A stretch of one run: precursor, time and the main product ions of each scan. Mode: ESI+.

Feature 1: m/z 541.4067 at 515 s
87.0415(0.083); 89.0592(0.051); 115.0749(0.049); 117.0901(0.041); 175.1394(0.063); 199.1349(0.093); 203.1364(0.069); 233.1524(0.057); 256.2739(0.061); 281.2968(0.043); 282.2787(0.045); 283.2688(0.211); 284.3060(0.061); 291.1134(0.055); 334.2074(0.047); 373.1874(0.051); 407.2951(0.051); 423.3591(0.039); 425.4286(0.071); 483.3862(0.071); 538.4983(0.116); 538.5336(0.077); 539.3107(0.043); 539.3444(0.051); 539.3842(0.136); 539.4681(0.041); 539.4957(0.041); 541.4038(1.000)

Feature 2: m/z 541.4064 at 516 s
88.0453(0.102); 117.0926(0.132); 123.1147(0.087); 153.1275(0.084); 162.0653(0.078); 175.1111(0.081); 199.1381(0.090); 223.1703(0.084); 262.1072(0.078); 271.2820(0.105); 275.1989(0.075); 282.2874(0.138); 283.2611(0.141); 284.2698(0.099); 285.0054(0.090); 291.1800(0.078); 310.3058(0.078); 311.3622(0.072); 408.0606(0.072); 431.2321(0.087); 479.4058(0.075); 495.4294(0.090); 516.8767(0.108); 522.3948(0.078); 523.3842(0.075); 538.6030(0.078); 539.2335(0.090); 541.4092(1.000)

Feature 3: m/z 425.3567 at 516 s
87.0446(0.068); 89.0590(0.065); 90.9775(0.071); 95.0847(0.095); 131.0844(0.077); 133.0861(0.077); 167.0917(0.071); 167.1150(0.107); 167.1354(0.068); 175.1295(0.053); 228.1976(0.065); 245.1846(0.059); 381.2968(0.050); 423.2144(0.068); 423.3110(0.134); 423.4389(0.065); 425.3593(1.000)

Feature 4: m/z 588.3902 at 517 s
87.0446(0.148); 109.1013(0.044); 115.1077(0.077); 117.0850(0.070); 146.0950(0.047); 153.1625(0.048); 173.1505(0.066); 193.2005(0.048); 197.1350(0.044); 199.1705(0.043); 221.1391(0.086); 227.2007(1.000); 228.2043(0.228); 259.1097(0.043); 267.2231(0.044); 301.2022(0.046); 345.3497(0.052); 355.0481(0.047); 405.3637(0.054); 558.0131(0.057); 577.3900(0.070); 585.4299(0.093); 585.4733(0.043); 585.9109(0.135); 585.9479(0.068); 586.0555(0.127); 586.4086(0.222); 588.3859(0.758)

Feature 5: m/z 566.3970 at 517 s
87.0419(0.050); 115.1102(0.051); 131.0686(0.048); 133.0845(0.113); 141.0645(0.061); 157.1266(0.069); 163.1106(0.079); 175.1324(0.069); 177.1134(0.048); 199.1342(0.061); 227.1981(1.000); 250.2547(0.063); 256.1566(0.056); 256.2346(0.068); 282.2868(0.138); 283.1657(0.053); 283.2596(0.069); 309.3336(0.080); 310.3111(0.130); 311.3151(0.108); 327.3292(0.068); 441.3245(0.051); 534.5231(0.077); 535.2040(0.061); 548.4872(0.051); 563.3516(0.113); 564.3821(0.072); 564.4465(0.051)

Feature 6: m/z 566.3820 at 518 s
87.0443(0.048); 99.0754(0.058); 100.0845(0.068); 134.0880(0.047); 135.1223(0.058); 155.1395(0.066); 161.1226(0.061); 165.1688(0.048); 177.1104(0.081); 183.1749(0.135); 189.1067(0.071); 199.1333(0.086); 227.1998(1.000); 228.2047(0.101); 255.2280(0.075); 282.2777(0.244); 285.1252(0.047); 286.8668(0.050); 301.2977(0.098); 309.3304(0.068); 310.3095(0.191); 316.2593(0.050); 327.3366(0.051); 349.2698(0.060); 529.4955(0.050); 563.3060(0.050); 564.6088(0.048); 566.3737(0.545)

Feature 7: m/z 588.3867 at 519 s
79.0560(0.044); 87.0417(0.108); 115.0724(0.066); 117.0904(0.063); 173.1564(0.090); 174.0764(0.049); 197.0801(0.060); 199.1699(0.073); 215.1451(0.052); 227.1998(0.263); 228.2100(0.114); 233.1782(0.111); 240.1654(0.045); 243.1139(0.044); 247.1704(0.046); 255.2310(0.045); 283.2531(0.045); 335.2614(0.052); 345.3559(0.079); 486.3106(0.070); 492.4184(0.048); 545.3543(0.051); 558.0064(0.093); 585.3849(0.055); 585.9317(0.056); 586.0400(0.083); 586.4038(0.070); 588.3868(1.000)

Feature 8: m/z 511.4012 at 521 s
85.1034(0.041); 87.0448(0.048); 111.1173(0.061); 133.0837(0.088); 203.0311(0.037); 203.1272(0.048); 204.0896(0.041); 212.2428(0.029); 239.1452(0.034); 255.2368(0.056); 256.2625(0.145); 257.2640(0.031); 282.2768(0.080); 283.1694(0.044); 283.2617(0.068); 286.8730(0.034); 352.3825(0.032); 415.7249(0.036); 474.4302(0.041); 478.2448(0.029); 478.6926(0.037); 493.5088(0.034); 508.3821(0.046); 508.5436(0.430); 508.5959(0.034); 509.3938(0.031); 509.5515(0.172); 511.3976(1.000)

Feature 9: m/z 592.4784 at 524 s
99.0798(0.089); 115.0723(0.084); 115.1138(0.147); 117.0910(0.654); 171.1370(0.547); 173.1562(0.150); 175.1237(0.210); 193.1961(0.121); 199.1682(1.000); 200.1731(0.239); 227.1973(0.611); 228.2038(0.176); 255.2316(0.597); 256.2395(0.107); 291.2197(0.081); 293.2278(0.109); 309.3321(0.121); 310.3086(0.496); 311.2954(0.167); 327.3216(0.121); 334.2354(0.095); 339.3272(0.095); 509.3978(0.086); 588.8495(0.084); 589.3500(0.124); 590.3945(0.089); 590.4799(0.130); 592.4821(0.798)

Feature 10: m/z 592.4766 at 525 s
87.0441(0.215); 95.0873(0.119); 117.0895(0.515); 133.0896(0.126); 160.1105(0.147); 166.1286(0.198); 171.1391(0.836); 172.1415(0.133); 175.1330(0.293); 199.1693(0.990); 200.1741(0.242); 227.1964(1.000); 228.2043(0.201); 233.1717(0.123); 255.2350(0.621); 256.2312(0.157); 283.2650(0.177); 291.2121(0.205); 294.1840(0.167); 303.1473(0.119); 310.3151(0.430); 311.2932(0.225); 352.2612(0.140); 369.7784(0.119); 466.3506(0.136); 575.4522(0.136); 589.3867(0.184); 592.4810(0.587)

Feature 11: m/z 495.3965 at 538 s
86.0619(0.083); 87.0445(0.138); 95.0823(0.042); 98.9834(1.000); 99.0811(0.053); 103.0404(0.066); 113.1282(0.061); 116.9925(0.059); 123.1250(0.044); 155.1025(0.057); 157.0874(0.047); 190.1311(0.066); 227.1942(0.042); 236.2330(0.085); 252.2643(0.078); 267.1722(0.233); 283.1757(0.051); 289.1522(0.051); 298.2114(0.055); 391.1974(0.044); 411.1822(0.072); 434.7233(0.053); 435.3593(0.341); 436.3708(0.061); 442.4052(0.068); 457.3439(0.142); 492.5125(0.047); 493.5600(0.047)

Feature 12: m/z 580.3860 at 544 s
79.0556(0.085); 87.0442(0.105); 102.0889(0.125); 117.0815(0.092); 175.1306(0.105); 186.1252(0.107); 210.8827(0.092); 227.1999(0.437); 233.1763(0.100); 244.2731(0.095); 255.2277(0.342); 282.2811(0.262); 284.2916(0.187); 295.2666(0.137); 296.2670(0.190); 297.2883(0.105); 324.2944(0.102); 325.2981(0.100); 545.3702(0.080); 561.4972(0.120); 563.5209(0.087); 564.5430(0.150); 565.5370(0.087); 566.5486(0.145); 577.3907(0.142); 577.4684(0.092); 578.4690(0.097); 580.3882(1.000)

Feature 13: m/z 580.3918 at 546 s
126.0988(0.127); 141.1263(0.113); 175.1381(0.307); 207.2106(0.130); 215.1491(0.260); 233.1711(0.160); 255.2315(0.223); 258.1521(0.117); 267.1778(0.133); 280.2640(0.187); 280.3006(0.127); 282.2769(0.167); 286.8635(0.117); 295.2297(0.217); 310.3150(0.147); 324.2914(0.157); 325.3201(0.163); 342.2187(0.117); 343.8019(0.113); 415.2720(0.143); 525.3446(0.117); 564.5306(0.280); 564.5800(0.183); 565.5332(0.117); 577.4756(0.120); 577.8992(0.193); 578.4254(0.197); 580.3884(1.000)

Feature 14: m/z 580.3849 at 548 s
107.0865(0.148); 174.1494(0.098); 177.1104(0.128); 206.1390(0.105); 215.1457(0.210); 223.1694(0.108); 223.2498(0.157); 227.2035(0.164); 231.1729(0.115); 255.2283(0.177); 267.1832(0.154); 281.3151(0.151); 284.2937(0.144); 299.3077(0.134); 310.3123(0.184); 324.2879(0.102); 324.9273(0.108); 367.7498(0.164); 411.1949(0.118); 535.5185(0.118); 563.3763(0.190); 564.5466(0.252); 564.5964(0.118); 569.9110(0.108); 574.5090(0.118); 577.4803(0.115); 577.9186(0.144); 580.3856(1.000)

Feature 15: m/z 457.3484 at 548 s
133.0604(0.414); 137.9628(1.000); 162.8978(0.390); 169.9156(0.390); 179.1403(0.439); 207.1756(0.390); 223.1134(0.512); 255.1965(0.610); 273.2281(0.707); 279.1568(0.585); 288.2562(0.610); 295.1737(0.536); 304.3043(0.463); 311.2948(0.561); 339.3238(0.683); 435.3514(0.561); 439.2944(0.585); 455.3509(0.439)

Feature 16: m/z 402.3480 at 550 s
83.0857(0.046); 121.0574(0.026); 123.0391(0.038); 125.1373(0.053); 136.0500(0.041); 137.0581(0.260); 149.0583(0.031); 151.0821(0.036); 162.0701(0.031); 163.0674(0.037); 177.0855(0.141); 178.0975(0.041); 192.1129(0.043); 208.1197(0.036); 221.0585(0.024); 359.2933(0.031); 381.2070(0.037); 400.2802(0.026); 400.3309(0.041); 400.3969(0.037); 402.3481(1.000)

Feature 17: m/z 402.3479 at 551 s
109.1038(0.039); 121.0636(0.045); 134.0850(0.045); 136.0525(0.025); 137.0591(0.300); 138.0654(0.082); 150.0665(0.105); 151.0753(0.094); 163.0759(0.039); 163.1133(0.025); 165.0898(0.118); 167.1808(0.046); 171.1339(0.050); 173.0938(0.039); 177.0905(0.229); 191.1098(0.029); 341.1997(0.025); 360.2992(0.054); 373.3137(0.033); 400.3261(0.062); 400.4148(0.043); 402.3473(1.000)

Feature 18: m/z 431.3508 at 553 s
85.0993(0.029); 98.9842(1.000); 109.0633(0.031); 116.9953(0.070); 117.0899(0.036); 121.1019(0.032); 149.0702(0.034); 151.0774(0.039); 165.0883(0.121); 167.0693(0.314); 174.0639(0.035); 176.0741(0.029); 178.0945(0.033); 179.0736(0.084); 185.1002(0.035); 189.1276(0.040); 194.0946(0.034); 203.1042(0.099); 207.1032(0.038); 233.1529(0.033); 235.1599(0.030); 249.1527(0.031); 263.1583(0.033); 267.1665(0.031); 313.1658(0.031); 429.2838(0.084); 429.3766(0.050); 431.3542(0.509)

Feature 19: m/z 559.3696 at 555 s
87.0418(0.121); 123.0811(0.048); 123.1191(0.050); 124.0875(0.114); 145.0836(0.059); 171.1338(0.055); 199.1665(0.064); 227.1715(0.060); 227.2012(1.000); 228.1989(0.126); 229.2086(0.057); 243.2101(0.052); 252.2713(0.067); 271.2880(0.062); 279.2485(0.059); 282.2882(0.050); 283.2370(0.052); 357.2765(0.048); 440.3610(0.057); 518.9949(0.057); 538.5021(0.059); 539.5276(0.069); 542.5079(0.050); 543.3439(0.059); 556.5292(0.233); 557.3582(0.086); 557.3951(0.073); 557.5344(0.181)

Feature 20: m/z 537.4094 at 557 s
87.0421(0.252); 100.0800(0.098); 117.0896(0.101); 132.0424(0.079); 137.1035(0.107); 156.0988(0.076); 165.0840(0.079); 181.1628(0.183); 189.0888(0.098); 190.9652(0.076); 198.9112(0.088); 223.0406(0.091); 252.1637(0.076); 254.2365(0.082); 256.2655(0.073); 265.0217(0.079); 280.9967(0.076); 281.2960(0.237); 282.2787(1.000); 283.2808(0.196); 284.3104(0.095); 286.0188(0.104); 299.3101(0.126); 350.0775(0.069); 364.1753(0.076); 369.2274(0.085); 373.3209(0.073); 537.4159(0.811)

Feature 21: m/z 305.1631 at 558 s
80.0498(0.618); 113.0595(0.706); 135.0932(0.618); 180.1100(1.000); 280.2850(0.912); 302.8978(0.559); 303.1429(0.882)

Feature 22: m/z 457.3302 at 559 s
217.0233(0.489); 233.1579(0.617); 369.2540(0.426); 436.6578(0.447); 443.2628(0.659); 454.3347(0.851); 455.3366(1.000)

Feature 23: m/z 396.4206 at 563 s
119.0453(0.041); 161.1314(0.039); 163.1148(0.045); 172.1717(0.035); 200.2014(0.070); 214.0168(0.034); 227.1972(0.026); 256.2576(0.025); 268.0342(0.025); 284.2932(0.041); 299.2077(0.051); 323.8061(0.028); 326.3516(0.034); 393.6605(0.039); 396.4213(1.000)

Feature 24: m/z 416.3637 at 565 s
111.1143(0.031); 119.0864(0.036); 122.0709(0.089); 124.0738(0.031); 135.0818(0.097); 136.0836(0.031); 137.0931(0.038); 138.0673(0.032); 149.0942(0.052); 150.0658(0.093); 151.0745(0.609); 152.0783(0.197); 161.1328(0.047); 175.1094(0.035); 177.0932(0.117); 179.1064(0.084); 187.1082(0.043); 190.8223(0.038); 191.1075(0.292); 192.1096(0.032); 205.1249(0.078); 211.1441(0.030); 229.2027(0.051); 340.2673(0.031); 341.2878(0.052); 388.3278(0.030); 414.2963(0.037); 416.3669(1.000)

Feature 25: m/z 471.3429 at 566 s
104.9918(1.000); 133.0870(0.478); 134.0908(0.358); 227.1945(0.418); 243.1308(0.567); 255.0949(0.328); 334.6732(0.418); 412.3314(0.433); 437.3627(0.418); 452.0883(0.403); 469.2113(0.493); 469.3131(0.358)

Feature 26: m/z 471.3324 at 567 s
88.0713(0.034); 104.9932(0.034); 163.0880(0.061); 283.1703(0.051); 351.1868(0.051); 411.3319(0.032); 423.3199(0.055); 444.2466(0.040); 468.2814(0.083); 468.3810(0.032); 468.4821(0.047); 469.3205(0.061); 469.4001(0.069); 469.4361(0.049); 471.3334(1.000)

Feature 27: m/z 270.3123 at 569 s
81.0702(0.574); 137.0676(0.796); 148.0848(1.000); 156.0093(0.296); 226.2507(0.333); 253.1915(0.593)

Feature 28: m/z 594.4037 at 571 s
111.0814(0.181); 115.0853(0.168); 125.1337(0.168); 145.0866(0.168); 192.1571(0.221); 195.1009(0.168); 211.2475(0.174); 227.1977(0.369); 237.2431(0.174); 255.2325(0.618); 255.9310(0.168); 264.2456(0.248); 283.2657(0.302); 292.2957(0.369); 297.2517(0.208); 309.3184(0.262); 310.3145(0.423); 312.2898(0.242); 317.3194(0.168); 327.3430(0.215); 333.2093(0.215); 353.2771(0.195); 491.4167(0.188); 584.4268(0.174); 591.3372(0.255); 591.3662(0.262); 592.4216(0.510); 594.4047(1.000)

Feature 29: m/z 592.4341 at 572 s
131.0839(0.193); 133.0858(0.149); 135.0973(0.215); 173.1378(0.166); 176.1393(0.127); 178.1214(0.144); 255.2297(0.116); 282.2438(0.116); 309.3265(0.110); 311.3123(0.227); 312.3171(0.138); 315.2181(0.204); 326.3200(0.138); 327.3405(0.160); 361.3106(0.127); 425.1727(0.116); 571.5195(0.144); 583.9169(0.127); 584.2532(0.171); 588.1071(0.110); 589.2982(0.155); 589.3687(0.370); 589.4019(0.210); 589.5571(0.155); 590.3604(0.193); 590.3888(0.271); 590.4418(0.271); 592.4263(1.000)

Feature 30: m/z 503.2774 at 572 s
87.0442(0.038); 145.1158(0.048); 189.0889(0.040); 198.0870(0.066); 264.2672(0.038); 333.1120(0.046); 335.3124(0.052); 399.2396(0.104); 411.2612(0.042); 448.8699(0.036); 457.2763(0.234); 458.2964(0.054); 462.9973(0.042); 485.4769(0.042); 500.8349(0.050); 501.3335(0.134); 501.3962(0.064); 503.2791(1.000)

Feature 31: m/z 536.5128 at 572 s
81.0751(0.100); 97.0645(0.120); 101.0738(0.278); 133.1009(0.090); 165.1004(0.110); 198.9097(0.077); 203.1819(0.130); 223.0520(0.087); 224.0601(0.077); 251.0416(0.080); 252.2736(0.167); 254.2206(0.077); 262.2510(0.184); 264.2629(0.308); 265.2717(0.117); 281.3090(0.130); 282.1596(0.097); 282.2787(1.000); 299.3013(0.077); 300.0539(0.107); 309.1315(0.084); 414.1986(0.080); 452.3929(0.100); 518.4933(0.141); 520.4980(0.137); 533.2540(0.080); 533.3638(0.154); 534.3672(0.110)

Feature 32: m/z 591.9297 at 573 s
81.0316(0.301); 87.0421(0.289); 111.1173(0.361); 119.9277(0.458); 140.0708(0.397); 175.1343(0.301); 195.1064(0.361); 211.1624(0.434); 227.2038(0.639); 243.2117(0.301); 255.2359(0.301); 273.1666(0.385); 283.2510(0.301); 310.3145(1.000); 311.2442(0.446); 311.3155(0.349); 327.3296(0.349); 337.3526(0.349); 429.3468(0.325); 523.3185(0.421); 544.5336(0.349); 566.8654(0.301); 588.5345(0.313); 588.9012(0.397); 589.3679(0.662); 589.4284(0.373); 590.3321(0.470); 590.4180(0.337)

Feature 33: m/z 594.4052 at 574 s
86.1020(0.104); 87.0463(0.139); 115.0874(0.135); 117.0899(0.112); 141.1288(0.104); 175.1372(0.151); 177.0843(0.100); 192.1523(0.100); 215.9897(0.116); 227.1933(0.120); 237.1241(0.100); 255.2289(0.171); 261.1356(0.120); 279.1856(0.100); 283.2679(0.116); 307.2192(0.183); 309.3255(0.191); 310.2970(0.251); 311.3044(0.299); 327.3416(0.112); 480.5160(0.151); 591.3691(0.351); 592.3012(0.120); 592.3652(0.131); 592.4368(1.000); 592.5172(0.247); 592.9025(0.235); 594.4064(0.426)

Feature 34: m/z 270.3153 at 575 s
85.0960(0.077); 137.1338(0.091); 196.0989(0.063); 214.0952(0.077); 236.2067(0.055); 270.3170(1.000)

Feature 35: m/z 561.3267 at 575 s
95.0799(0.049); 118.8776(0.051); 124.0869(0.058); 201.1610(0.107); 232.0940(0.063); 262.2501(0.130); 264.2224(0.067); 264.2664(0.235); 265.2627(0.060); 266.2803(0.071); 280.2633(0.049); 282.2765(0.254); 299.2968(0.053); 309.3302(0.047); 310.3097(0.187); 353.2339(0.053); 433.3387(0.062); 457.2801(0.067); 473.2976(0.051); 475.4356(0.076); 515.3203(0.092); 544.5077(0.187); 557.4189(0.063); 558.3721(0.100); 559.3800(1.000); 559.4611(0.072); 559.5095(0.201); 561.3235(0.846)

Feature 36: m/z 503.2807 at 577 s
129.0884(0.085); 158.1068(0.041); 164.0835(0.079); 186.1112(0.035); 311.2996(0.063); 312.2643(0.057); 334.1031(0.039); 399.2284(0.085); 412.2864(0.052); 436.7453(0.037); 457.0077(0.029); 457.2776(0.155); 458.2992(0.077); 459.3689(0.099); 500.3706(0.125); 501.3405(0.123); 503.2801(1.000)

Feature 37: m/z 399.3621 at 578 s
94.0432(0.073); 96.0890(0.068); 97.0098(0.068); 97.0665(0.104); 99.1111(0.046); 101.0983(0.085); 109.0618(0.134); 110.0695(0.053); 135.1147(0.056); 148.1261(0.078); 193.0911(0.058); 231.1786(0.068); 253.1312(0.061); 255.9615(0.049); 283.2424(0.051); 287.2428(0.087); 343.2184(0.070); 353.2254(0.143); 380.3220(0.058); 381.3502(0.068); 399.3663(1.000)

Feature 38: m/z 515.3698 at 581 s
141.0523(0.170); 232.1744(0.206); 256.2626(0.284); 282.2787(0.135); 284.2742(0.121); 320.8031(0.121); 365.1858(0.142); 370.2222(0.184); 437.2299(0.149); 457.4315(0.192); 460.4247(0.163); 469.2940(0.121); 477.2631(0.163); 488.5141(0.227); 499.3451(0.121); 512.3488(0.121); 512.4971(1.000); 513.2487(0.184); 513.3489(0.163); 513.4045(0.135)

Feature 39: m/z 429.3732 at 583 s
83.0871(0.058); 90.9744(0.062); 97.1035(0.069); 126.0640(0.054); 137.0911(0.054); 148.0862(0.090); 149.0909(0.054); 149.1402(0.084); 163.1103(0.178); 165.0901(0.421); 166.0960(0.114); 167.0689(0.062); 168.0815(0.045); 179.0913(0.052); 203.1419(0.047); 204.1113(0.047); 233.1578(0.101); 247.1705(0.056); 292.1201(0.052); 350.2755(0.052); 385.2572(0.058); 396.3362(0.047); 413.2941(0.049); 425.7204(0.052); 426.4117(0.060); 427.1878(0.067); 427.3040(1.000); 429.3741(0.688)

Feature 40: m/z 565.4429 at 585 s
81.0321(0.074); 97.1015(0.077); 135.1178(0.074); 197.0749(0.072); 263.2561(0.074); 264.2676(0.096); 281.2982(0.157); 282.2803(0.576); 283.2654(0.088); 283.2861(0.121); 284.2910(0.328); 285.2917(0.077); 300.3168(0.102); 310.3080(0.631); 311.3117(0.141); 458.2274(0.085); 516.3224(0.096); 532.6906(0.072); 537.3245(0.085); 546.3792(0.072); 546.5247(0.231); 549.5011(0.099); 562.3260(0.397); 562.4042(0.130); 563.2741(0.077); 563.3270(0.160); 563.3638(0.240); 565.4470(1.000)

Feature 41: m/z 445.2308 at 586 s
156.1403(0.181); 179.0908(0.200); 204.1820(0.210); 225.0463(0.171); 239.1190(0.181); 283.1463(0.267); 291.1869(0.248); 328.2164(0.248); 360.0389(0.314); 387.2441(0.152); 399.2379(0.886); 400.2403(0.372); 401.2411(0.181); 406.8352(0.362); 427.3495(0.171); 443.0109(0.238); 443.2012(0.229); 443.2475(0.267); 443.3000(1.000); 443.3406(0.638)

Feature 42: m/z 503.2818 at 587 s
89.0577(0.063); 149.1340(0.068); 204.1330(0.076); 218.0403(0.046); 254.2489(0.049); 353.2246(0.038); 413.2971(0.070); 422.3796(0.051); 436.3658(0.038); 457.2719(0.095); 458.2628(0.038); 458.9964(0.036); 485.4177(0.049); 501.2627(0.068); 501.3499(0.169); 503.2831(1.000)

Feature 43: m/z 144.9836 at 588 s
121.9654(1.000); 123.9622(0.056); 131.9618(0.205); 144.9803(0.715)

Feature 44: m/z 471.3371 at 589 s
83.0767(0.649); 154.1236(0.838); 158.9616(0.514); 165.0916(0.460); 201.0724(0.703); 337.1570(0.676); 347.4118(0.811); 353.1475(0.540); 381.1813(1.000); 413.2284(0.487); 423.6629(0.514); 468.2781(0.568); 469.1847(0.433); 469.3138(0.784); 469.3740(0.919)

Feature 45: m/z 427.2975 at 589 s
121.0651(0.828); 123.1149(0.743); 177.1266(1.000); 187.1134(0.657); 191.1776(0.743); 289.2119(0.628); 330.3181(0.914); 333.9728(0.714); 384.9940(0.800); 409.3824(0.457); 425.2767(0.857)

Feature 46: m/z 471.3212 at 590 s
87.0421(0.562); 105.0676(1.000); 127.1455(0.812); 148.0474(0.656); 161.8318(0.968); 228.0960(0.687); 272.2120(0.625); 283.1633(0.562); 330.2310(0.687); 411.1970(0.750); 442.4293(0.968); 452.3629(0.500); 467.3677(0.656); 468.4177(0.812); 469.3219(0.625); 469.3971(0.687)

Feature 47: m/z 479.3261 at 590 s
98.9828(0.331); 124.9346(0.119); 125.1314(0.074); 133.1039(0.087); 165.0897(0.084); 166.0809(0.074); 227.1954(0.087); 267.1687(0.180); 311.1292(0.096); 353.2654(0.074); 435.3573(0.055); 435.3749(0.058); 436.3756(0.106); 479.3258(1.000)

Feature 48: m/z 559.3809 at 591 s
109.1002(0.045); 123.0938(0.034); 124.0856(0.068); 125.0690(0.038); 235.1251(0.067); 276.1618(0.041); 301.2717(0.052); 399.2155(0.038); 411.2618(0.059); 439.1901(0.029); 452.7046(0.047); 457.2917(0.058); 470.3239(0.038); 499.3676(0.038); 513.5108(0.032); 527.8903(0.036); 528.3605(0.063); 554.6893(0.040); 556.3661(0.038); 556.4664(0.040); 557.3771(0.058); 557.4185(0.085); 557.4610(0.059); 557.5255(0.054); 559.3796(1.000)

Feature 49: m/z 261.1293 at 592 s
146.1003(0.053); 147.9750(0.057); 151.0737(0.088); 170.9528(0.091); 261.1301(1.000)

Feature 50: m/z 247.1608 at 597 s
107.0642(0.043); 124.0860(1.000); 125.0807(0.049); 148.0813(0.084); 165.1228(0.121); 179.0727(0.043)

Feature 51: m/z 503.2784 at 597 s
87.0419(0.048); 133.0251(0.037); 155.1046(0.050); 185.1159(0.075); 197.1377(0.042); 292.0792(0.046); 307.2584(0.029); 322.3154(0.061); 340.0374(0.048); 343.4267(0.046); 369.1989(0.055); 381.2590(0.037); 387.2483(0.035); 393.3484(0.042); 399.2454(0.097); 457.2758(0.233); 458.2956(0.033); 459.2947(0.035); 463.1651(0.029); 500.3842(0.160); 500.9865(0.051); 501.2714(0.037); 501.3425(0.151); 501.3806(0.086); 503.2830(1.000)

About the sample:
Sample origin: Homo sapiens
Instrument: maXis
Study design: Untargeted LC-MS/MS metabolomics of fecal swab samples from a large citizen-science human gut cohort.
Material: feces
Extract: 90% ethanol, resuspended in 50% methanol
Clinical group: healthy
Study: AmericanGut3K dataset
Tags: Fecal
MassIVE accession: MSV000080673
